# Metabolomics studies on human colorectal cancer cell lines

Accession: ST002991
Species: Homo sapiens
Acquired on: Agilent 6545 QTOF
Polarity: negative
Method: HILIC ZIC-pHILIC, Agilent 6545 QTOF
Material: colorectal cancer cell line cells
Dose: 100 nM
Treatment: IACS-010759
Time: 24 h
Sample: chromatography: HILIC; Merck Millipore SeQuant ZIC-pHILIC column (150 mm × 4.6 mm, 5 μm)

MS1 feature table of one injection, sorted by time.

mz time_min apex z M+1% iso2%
257.103 4.51 2.5e3 - - -
115.076 4.51 2.4e3 - - -
355.173 4.51 2.3e3 - - -
369.190 4.51 2.3e3 - - -
694.341 4.52 7.8e3 1 46 -
243.158 4.52 6.8e3 - - -
227.128 4.52 5.1e3 - - -
512.332 4.52 4.1e3 - - -
200.129 4.52 4.0e3 - - -
259.118 4.52 3.3e3 - - -
203.091 4.52 3.1e3 - - -
230.138 4.52 3.1e3 - - -
231.123 4.52 2.7e3 - - -
173.118 4.52 2.6e3 - - -
337.158 4.52 2.6e3 - - -
227.147 4.52 2.4e3 - - -
344.150 4.52 2.4e3 - - -
229.107 4.52 2.3e3 - - -
261.131 4.52 2.2e3 - - -
375.165 4.52 2.2e3 - - -
211.115 4.53 7.1e3 - - -
344.207 4.53 4.6e3 - - -
348.179 4.53 2.7e3 - - -
245.102 4.53 2.7e3 - - -
199.060 4.53 2.3e3 - - -
330.190 4.53 2.1e3 - - -
239.092 4.54 5.4e3 - - -
603.986 4.55 2.5e3 - - -
196.045 4.55 2.5e3 - - -
536.529 4.55 2.4e3 - - -
339.221 4.55 2.1e3 - - -
281.002 4.56 2.8e3 - - -
418.099 4.57 5.1e3 - - -
469.944 4.61 2.7e3 - - -
850.602 4.62 3.1e3 - - -
766.567 4.63 7.5e3 1 44 -
250.976 4.64 2.2e3 - - -
785.540 4.65 2.7e3 - - -
866.584 4.65 2.2e3 - - -
904.551 4.67 2.7e3 1 59 -
